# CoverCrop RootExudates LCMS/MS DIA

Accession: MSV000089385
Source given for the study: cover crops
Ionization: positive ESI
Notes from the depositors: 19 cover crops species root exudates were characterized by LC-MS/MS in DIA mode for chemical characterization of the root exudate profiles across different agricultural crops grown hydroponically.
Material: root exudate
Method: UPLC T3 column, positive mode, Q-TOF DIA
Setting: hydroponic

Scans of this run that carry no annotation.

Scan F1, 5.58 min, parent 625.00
564.362	100
444.347	75
114.092	73
479.153	53
589.319	44
538.296	38
456.347	37
431.225	36
531.388	35
240.176	34
238.159	29
398.220	29
565.365	27
242.191	25
252.175	25
363.142	24
91.055	23
419.261	23
201.048	22
265.107	22
207.067	22
230.191	21
105.070	21
279.093	21
119.086	21
228.162	21
210.149	20
115.055	20

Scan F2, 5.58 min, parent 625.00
444.347	100
538.296	62
114.092	62
240.175	49
564.362	48
456.347	41
479.153	41
589.320	33
531.387	31
398.219	27
445.350	27
228.173	26
538.796	26
238.159	25
431.225	25
324.232	22
91.055	20
242.191	20
419.260	20
363.143	20
119.086	19
460.344	19
201.049	18
279.095	18
207.066	18
478.236	18
265.107	17
149.024	17

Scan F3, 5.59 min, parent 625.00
538.296	100
444.347	93
240.175	64
114.092	56
538.797	47
564.362	46
479.153	34
460.342	31
456.347	30
445.350	26
238.159	24
589.318	23
531.387	23
398.220	21
228.174	21
324.233	20
419.261	19
149.023	19
242.190	19
207.066	18
91.054	18
431.225	18
265.106	18
210.149	17
115.055	17
539.298	16
252.175	16
201.048	16

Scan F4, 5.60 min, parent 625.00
538.295	100
240.175	75
444.347	63
564.362	63
114.091	50
538.798	49
460.343	32
238.159	31
479.154	31
228.168	21
207.066	20
565.364	18
149.024	18
265.107	18
419.262	18
539.298	18
242.191	17
445.350	17
226.159	16
589.319	16
363.142	15
241.177	15
456.348	13
115.054	13
201.049	13
91.054	13
105.070	13
119.086	13

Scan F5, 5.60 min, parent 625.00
564.363	100
240.175	93
538.296	75
444.347	57
238.160	54
114.092	50
479.153	39
460.342	39
538.798	35
565.365	29
207.065	24
265.107	24
149.024	24
228.167	22
419.261	19
505.372	18
226.158	17
241.178	17
242.190	16
363.143	16
201.048	15
445.350	15
279.094	14
341.244	14
91.055	14
539.299	14
589.318	13
100.113	13

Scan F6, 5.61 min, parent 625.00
240.175	100
564.362	100
238.159	68
444.346	66
460.342	57
114.092	54
479.153	52
538.296	45
149.024	34
207.066	34
265.107	34
565.365	31
505.371	25
228.167	22
538.796	20
241.179	19
363.143	19
419.260	18
552.275	18
445.350	17
242.190	17
226.158	16
589.321	15
100.112	15
545.286	15
341.244	15
210.147	14
91.055	14

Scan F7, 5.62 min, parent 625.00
240.175	100
564.361	83
479.152	83
444.346	79
238.159	78
460.341	63
114.092	56
265.108	53
149.024	50
207.065	47
552.274	35
363.142	23
505.371	23
565.365	22
228.166	20
241.176	20
242.190	20
589.318	20
419.259	19
229.047	19
445.350	19
538.294	19
461.344	17
458.362	17
100.113	17
105.070	16
480.156	16
201.048	16

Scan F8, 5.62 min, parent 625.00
479.153	100
240.175	79
265.107	64
114.092	59
238.159	57
564.361	57
149.024	53
207.066	51
444.346	49
460.342	49
552.275	31
419.261	23
228.165	20
480.157	20
589.319	20
242.190	20
229.048	19
363.141	19
91.055	18
201.047	16
565.365	16
241.178	16
398.220	16
279.093	15
552.777	15
505.371	15
403.100	15
244.207	15

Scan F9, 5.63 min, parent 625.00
479.152	100
265.107	68
240.175	61
114.092	58
564.362	56
207.066	50
149.024	45
238.159	34
460.343	25
419.260	24
444.346	24
552.274	21
242.190	20
398.220	20
480.157	20
565.364	18
244.206	17
191.072	17
210.148	17
589.318	17
229.048	16
91.055	16
252.175	16
363.143	15
226.159	15
228.162	15
201.047	15
84.960	15

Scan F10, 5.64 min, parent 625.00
564.362	100
479.153	90
114.092	63
265.108	61
240.175	52
207.066	42
149.024	35
565.365	30
419.260	28
398.220	22
238.160	21
244.206	21
191.071	21
242.191	20
210.149	19
226.159	18
480.156	17
91.055	17
589.320	17
84.960	16
201.048	16
115.055	16
279.094	16
128.064	15
105.070	15
230.191	15
112.113	14
296.202	14

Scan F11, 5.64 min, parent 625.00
564.362	100
479.152	49
114.092	43
265.107	34
240.175	30
565.364	28
207.066	22
149.024	19
419.261	18
398.221	14
242.189	14
244.205	14
210.147	13
238.159	13
191.072	12
201.048	12
226.158	12
279.095	12
91.055	11
296.201	11
128.063	11
84.960	10
105.070	10
228.161	10
230.191	10
480.156	10
589.319	10
115.054	9

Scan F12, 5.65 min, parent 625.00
564.362	100
479.152	42
114.092	35
265.108	30
565.364	30
240.175	26
207.065	18
222.128	16
149.024	15
419.262	15
203.107	13
210.148	11
244.206	10
242.190	10
91.055	10
228.162	9
128.063	9
287.090	9
480.157	8
226.158	8
84.960	8
542.379	8
238.159	8
252.175	8
279.094	8
230.191	8
296.201	8
115.054	8

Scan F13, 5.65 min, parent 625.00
564.362	100
479.153	45
265.108	33
565.365	31
222.128	30
114.092	30
240.175	26
203.107	20
207.065	18
287.090	14
149.024	13
419.261	11
139.040	11
208.111	10
542.380	10
228.165	10
560.306	10
589.319	9
91.055	8
115.055	8
242.191	8
609.312	8
128.063	8
223.134	8
210.149	8
244.206	8
480.156	8
252.175	8

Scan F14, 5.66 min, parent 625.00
564.362	100
479.153	53
222.128	50
265.108	38
203.107	31
114.092	31
565.365	29
240.175	25
560.308	20
207.066	20
287.089	19
139.039	18
149.023	16
208.112	13
160.088	12
83.050	12
188.081	11
419.260	11
223.133	11
589.320	11
128.064	10
542.380	10
480.156	10
207.105	10
115.054	9
609.310	9
91.055	9
560.810	9

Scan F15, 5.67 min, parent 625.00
564.362	100
222.128	92
479.153	90
265.107	64
203.107	56
560.308	52
114.091	40
312.196	38
139.039	38
207.066	33
565.365	32
240.175	32
287.089	32
417.210	31
149.023	29
560.811	27
208.112	25
83.049	22
188.080	22
160.088	20
128.063	19
480.157	18
207.105	18
115.055	18
589.318	17
223.131	17
159.081	17
216.066	15

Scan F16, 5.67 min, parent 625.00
479.152	100
222.128	86
312.196	73
560.309	71
265.107	69
417.210	67
203.107	58
564.362	56
139.039	45
114.092	42
207.066	38
149.024	34
560.810	33
240.176	29
83.049	28
188.080	24
287.089	24
208.113	20
480.156	20
160.087	20
223.133	19
128.063	19
420.233	18
216.066	18
115.055	18
589.319	17
159.081	17
469.111	17

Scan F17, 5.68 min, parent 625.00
417.210	100
479.153	86
312.196	85
265.107	59
222.128	54
560.309	49
203.107	45
139.039	41
114.091	39
149.024	31
207.066	30
564.362	23
469.111	23
83.049	23
560.810	23
240.175	21
589.320	20
252.175	19
188.080	18
420.233	18
128.063	17
313.199	17
115.055	17
480.157	17
418.213	17
208.113	16
159.081	16
247.097	15

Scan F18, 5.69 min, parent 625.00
417.210	100
312.196	66
479.153	62
265.108	46
114.092	34
222.129	27
203.107	26
469.111	26
139.040	26
149.024	23
589.319	23
207.066	23
560.309	21
252.175	19
240.175	18
418.213	17
128.063	16
313.200	14
115.055	14
131.086	14
420.234	14
228.168	14
83.050	13
91.054	12
237.075	12
480.157	12
119.086	12
403.231	11

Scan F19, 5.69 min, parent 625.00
417.210	100
479.153	74
312.196	59
265.107	51
469.111	50
114.092	46
240.175	32
149.023	30
207.066	28
589.318	28
237.076	27
252.175	23
574.289	20
203.106	20
139.039	19
222.128	18
418.213	17
119.086	17
128.063	16
145.101	16
193.049	16
115.054	16
228.170	16
105.070	15
91.054	15
131.085	14
577.394	14
480.156	14

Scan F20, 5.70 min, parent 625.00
479.153	100
469.111	99
417.210	73
265.107	68
240.175	65
114.092	63
237.076	53
312.196	42
149.024	41
207.066	36
589.320	31
193.050	30
574.287	30
252.175	29
577.393	23
343.189	22
119.086	22
91.054	21
105.070	20
470.116	20
145.100	19
475.252	19
128.063	19
222.128	18
480.156	18
133.101	18
115.055	17
244.205	17

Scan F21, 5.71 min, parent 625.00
469.111	100
240.175	100
479.153	84
114.092	62
237.076	58
265.108	57
149.024	39
207.065	29
193.050	29
417.210	28
577.394	28
252.175	27
343.188	24
589.320	21
228.166	21
463.289	21
470.115	21
574.289	19
244.206	18
241.178	18
475.254	18
91.054	17
115.055	17
105.071	17
312.196	17
119.086	17
242.190	17
480.156	16

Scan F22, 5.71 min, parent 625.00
240.175	100
469.110	56
479.153	55
114.091	47
265.107	38
237.076	30
577.393	27
149.024	22
241.179	21
207.066	21
252.175	21
458.362	19
244.206	16
193.050	16
343.189	15
242.190	15
475.251	14
238.159	13
463.288	13
128.063	13
201.048	12
210.148	12
91.054	12
105.070	12
119.086	11
470.115	11
459.285	11
480.158	11

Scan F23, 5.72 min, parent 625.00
240.175	100
479.153	50
114.092	45
265.107	34
577.393	31
469.111	25
207.066	21
149.024	20
252.175	20
241.178	19
458.362	18
463.288	18
244.206	17
237.076	16
242.190	15
276.102	15
475.253	14
210.148	13
351.157	13
420.233	12
91.054	12
375.265	12
84.960	11
238.158	11
128.062	11
279.095	11
115.054	11
228.160	11

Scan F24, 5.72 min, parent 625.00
240.175	100
114.091	57
479.153	56
351.157	53
577.392	40
265.108	38
252.175	33
276.102	28
149.024	25
420.231	24
207.065	24
249.113	21
244.206	20
475.251	18
308.186	18
241.178	17
463.287	17
213.091	16
128.064	16
242.190	16
375.265	15
256.207	15
161.060	15
458.361	15
91.055	14
201.048	14
341.241	14
210.130	13

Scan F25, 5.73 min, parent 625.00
351.157	100
240.175	60
114.092	47
340.228	45
479.153	42
213.091	35
252.175	35
577.393	34
265.107	30
249.113	28
276.102	27
420.232	24
352.161	21
207.066	21
149.024	20
341.237	18
582.322	17
463.287	16
475.251	16
198.068	16
244.205	15
115.055	15
161.060	14
256.206	14
201.091	14
308.186	13
338.212	13
128.063	12

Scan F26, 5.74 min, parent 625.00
351.157	100
340.227	63
213.091	34
240.175	28
114.092	25
252.175	23
352.160	20
479.153	20
249.112	19
582.322	19
198.068	18
341.234	18
577.394	16
265.108	15
149.024	14
201.092	14
207.065	13
276.102	12
420.233	11
231.101	11
582.823	10
475.252	9
256.206	9
463.287	9
338.211	9
115.054	8
128.063	8
161.060	8

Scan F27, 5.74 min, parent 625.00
351.156	100
340.227	72
213.091	36
352.160	21
582.322	20
341.232	20
198.067	18
114.091	17
240.175	17
252.175	15
201.091	13
149.024	12
249.112	12
479.153	11
582.821	10
231.102	10
265.108	9
207.065	8
577.392	8
144.045	7
463.287	7
128.063	7
256.206	7
115.054	7
186.067	7
338.213	6
475.250	5
197.060	5

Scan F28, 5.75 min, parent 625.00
351.157	100
340.227	72
213.091	35
310.180	22
352.161	21
341.232	19
198.067	18
582.322	18
240.175	16
114.092	16
201.091	13
252.175	11
149.023	11
582.824	9
231.102	9
207.065	8
186.068	7
374.305	7
249.113	7
256.206	7
229.049	6
144.045	6
479.152	6
115.054	6
197.060	6
128.063	6
577.393	5
315.179	5

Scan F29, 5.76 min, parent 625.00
351.157	100
310.181	71
340.227	62
213.092	36
352.161	21
240.175	20
198.068	19
114.092	17
341.233	16
311.184	15
582.322	14
149.024	14
252.175	13
201.091	13
374.305	10
229.047	10
207.066	9
231.102	9
435.126	7
115.054	7
582.824	7
315.180	7
186.068	7
210.131	6
244.206	6
463.287	6
256.206	6
128.063	6

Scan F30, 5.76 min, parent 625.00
310.181	100
351.157	58
340.228	32
311.184	21
213.091	20
240.175	17
114.092	17
149.024	13
252.175	13
229.048	12
352.160	10
198.068	9
207.066	9
341.235	9
435.127	9
374.305	8
279.207	8
315.179	7
201.091	7
589.317	7
582.322	6
115.055	6
442.245	6
244.205	6
256.207	6
575.892	6
463.287	6
231.102	5

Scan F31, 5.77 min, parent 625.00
310.180	100
351.157	29
311.183	20
114.091	17
240.175	17
229.048	16
252.175	15
340.228	13
435.126	13
149.024	12
207.066	10
315.179	9
213.091	9
279.206	9
442.246	7
589.317	7
575.894	7
244.205	6
596.300	6
115.054	6
341.236	5
463.287	5
128.063	5
352.161	5
162.092	5
256.206	5
238.160	5
91.054	5

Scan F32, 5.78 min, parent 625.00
310.180	100
229.047	32
114.091	29
240.175	26
435.126	25
252.175	25
311.183	20
207.066	19
149.024	18
351.158	16
315.179	16
279.206	14
575.893	12
244.206	10
589.319	10
442.246	9
463.288	9
576.393	9
256.206	8
596.301	8
265.108	8
228.163	8
128.064	8
340.228	8
211.112	8
119.086	8
115.054	7
91.054	7

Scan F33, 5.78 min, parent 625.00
310.181	100
229.048	73
114.092	64
435.126	59
240.175	53
252.175	47
207.066	40
315.179	38
149.024	36
575.893	28
244.206	22
279.207	22
463.288	21
311.184	20
228.164	19
224.143	18
576.394	18
256.206	17
475.252	17
238.159	16
145.102	15
91.054	15
589.320	15
119.086	15
442.247	15
128.063	15
265.108	14
201.048	14

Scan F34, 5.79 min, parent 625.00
114.092	100
229.048	97
435.127	75
240.175	65
252.175	63
310.181	56
207.065	54
315.178	53
149.023	48
575.893	41
244.206	40
576.393	33
463.289	29
211.112	27
256.207	27
210.148	25
224.143	25
128.064	23
105.070	23
238.159	23
145.101	23
201.048	22
115.055	22
91.054	21
475.251	21
279.094	21
279.206	20
119.085	20

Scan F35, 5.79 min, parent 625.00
114.091	100
229.048	71
240.175	67
252.175	57
244.206	55
315.178	54
207.066	50
435.126	47
575.893	43
149.023	41
576.395	34
463.287	34
303.207	33
222.127	30
238.159	28
211.113	28
256.206	28
228.162	27
415.194	25
105.070	25
91.055	24
221.128	24
128.063	24
224.143	24
115.054	23
119.086	22
145.101	22
210.148	21

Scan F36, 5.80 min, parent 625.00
114.092	100
222.128	74
303.207	73
240.174	72
244.206	69
221.128	51
252.174	51
315.177	45
575.893	42
229.048	37
463.287	33
149.023	31
207.066	30
576.392	30
211.111	29
256.206	29
238.158	28
435.126	27
145.100	27
115.054	26
91.054	25
210.149	24
415.194	24
119.086	23
105.071	23
128.062	23
442.246	22
337.142	22

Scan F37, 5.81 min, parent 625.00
222.128	100
303.207	85
114.092	72
221.128	57
240.175	53
244.206	47
252.174	34
428.352	33
604.334	31
575.892	31
315.176	26
223.132	26
337.142	25
442.244	23
197.096	23
211.112	23
463.287	23
351.158	23
145.101	22
576.391	21
461.236	21
149.024	20
210.147	20
256.206	20
91.055	19
115.055	18
207.066	17
238.159	17

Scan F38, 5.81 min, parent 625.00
222.128	100
303.207	71
114.091	48
221.128	47
461.236	39
240.175	36
604.334	36
244.205	31
428.352	31
197.097	27
223.132	25
442.245	24
337.141	24
252.175	23
575.893	22
351.158	22
604.836	19
418.296	17
211.112	17
315.175	15
463.288	15
149.024	15
576.392	14
207.104	14
139.050	13
513.136	13
304.209	13
210.148	12

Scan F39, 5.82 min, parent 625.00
222.128	100
461.236	66
303.207	60
114.092	44
221.128	39
604.333	33
244.206	33
240.174	29
442.245	26
223.133	26
252.175	24
337.141	24
197.096	24
428.351	23
351.157	21
513.136	20
604.835	19
575.892	17
418.295	16
211.112	16
207.105	15
576.393	15
149.023	15
463.290	14
462.238	14
256.206	13
207.066	13
225.091	13

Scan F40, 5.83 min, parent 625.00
461.235	100
222.128	93
114.092	50
244.206	46
303.207	44
221.128	35
240.175	34
252.174	30
513.137	30
229.048	28
442.245	27
604.333	24
223.134	24
337.142	24
575.893	21
197.096	21
462.239	21
435.126	20
149.024	19
207.066	19
211.113	18
256.206	16
351.156	16
428.352	16
246.242	15
214.098	15
228.163	15
309.111	15

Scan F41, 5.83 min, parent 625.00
461.235	100
244.206	73
222.128	69
114.091	60
229.047	54
246.243	53
214.099	49
309.110	47
240.175	46
435.126	41
252.174	35
215.105	34
269.118	34
513.137	33
207.066	30
149.023	28
303.207	28
442.245	27
213.091	25
211.113	25
221.127	23
575.892	22
223.133	21
256.207	21
479.153	21
462.239	20
604.333	18
265.107	18

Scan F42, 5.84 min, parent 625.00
246.243	100
309.110	94
214.098	92
229.047	77
244.206	74
114.092	67
269.117	67
215.105	64
461.235	64
435.125	58
240.175	55
213.092	49
207.065	41
252.175	39
222.127	39
149.023	35
200.083	28
513.137	26
211.112	25
128.063	24
575.892	23
479.152	23
199.076	23
256.206	22
519.277	22
265.108	21
238.159	18
463.288	18

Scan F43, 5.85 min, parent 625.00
214.099	100
309.110	93
246.243	76
269.118	67
215.106	62
229.048	57
114.092	52
285.185	48
213.091	45
240.175	43
435.126	43
244.206	42
252.175	32
207.066	29
200.083	27
149.023	26
199.075	25
211.112	20
256.206	20
519.278	20
461.237	19
128.063	19
479.152	18
265.107	16
227.107	15
228.163	15
310.115	15
222.128	15

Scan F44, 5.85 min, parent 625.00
285.185	100
309.109	69
214.099	64
269.117	45
215.105	42
246.243	40
114.092	36
229.048	34
213.091	31
240.175	28
252.174	27
435.125	25
244.206	24
313.179	23
207.065	20
286.189	20
149.023	20
353.172	19
200.083	18
211.112	17
199.075	16
234.128	15
256.206	14
128.062	13
519.277	12
464.259	12
479.152	12
209.118	11

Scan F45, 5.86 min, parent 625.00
285.185	100
313.180	23
309.110	22
214.099	20
286.188	20
353.172	20
114.091	17
269.117	14
252.175	14
215.106	14
229.047	12
240.175	11
246.243	10
149.024	10
213.091	9
211.112	9
234.128	9
207.066	9
244.206	9
435.126	7
256.206	7
519.277	6
128.063	5
479.152	5
464.260	5
238.159	5
200.082	5
209.119	5

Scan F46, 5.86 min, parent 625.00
285.185	100
313.180	24
353.172	23
286.189	19
114.092	13
252.174	10
149.024	8
211.112	8
240.175	8
309.110	8
214.099	6
229.048	6
207.066	6
234.128	6
244.206	6
519.279	5
269.118	5
215.106	5
314.184	5
256.206	5
265.107	5
210.147	4
238.159	4
479.153	4
354.175	4
209.120	4
412.286	4
279.094	4

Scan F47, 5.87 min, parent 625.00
285.185	100
353.172	25
313.180	23
286.189	21
114.092	14
240.175	11
149.024	10
252.175	9
211.112	9
207.066	7
519.277	6
244.206	6
265.107	5
229.048	5
479.152	5
256.206	5
238.159	5
128.063	5
314.184	5
105.070	5
354.175	5
115.054	4
415.195	4
363.142	4
403.100	4
145.100	4
234.128	4
152.062	4

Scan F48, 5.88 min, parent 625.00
285.185	100
353.172	25
313.180	24
240.175	21
114.091	21
286.188	19
149.023	18
252.174	13
211.112	12
207.065	12
519.277	11
244.206	10
105.070	10
403.100	10
119.086	9
145.101	9
265.107	9
479.153	8
128.062	8
227.178	8
229.048	8
91.054	8
171.116	8
115.055	8
133.100	7
131.085	7
256.206	7
415.194	7

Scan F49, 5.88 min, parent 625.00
285.186	100
240.175	59
114.092	47
149.023	41
252.175	31
207.066	29
145.101	28
353.173	28
313.181	28
105.070	28
211.112	28
403.100	27
119.086	25
519.278	24
227.179	24
244.206	23
91.054	20
128.063	20
171.116	20
131.085	20
115.055	20
133.099	19
229.047	19
286.188	19
143.085	18
159.117	18
256.207	18
147.117	17

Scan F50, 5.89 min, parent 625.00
240.175	100
114.091	75
149.024	63
285.185	52
252.175	49
207.066	45
211.112	45
403.101	45
145.101	42
105.070	39
119.086	37
244.206	35
133.100	34
229.048	34
519.278	34
428.352	32
227.178	32
416.315	31
115.055	31
91.054	31
128.063	30
285.221	28
171.115	28
131.085	27
129.070	26
157.101	26
256.207	26
143.085	25

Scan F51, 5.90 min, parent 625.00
240.175	100
114.091	91
430.367	79
149.024	66
211.112	59
428.351	59
403.100	55
252.175	53
207.065	52
416.316	45
244.206	43
464.259	43
395.233	37
229.048	37
105.070	35
145.101	31
91.055	31
256.207	30
119.086	30
519.280	29
128.063	29
227.178	27
210.147	26
115.054	25
171.116	24
131.086	23
228.163	22
265.107	22
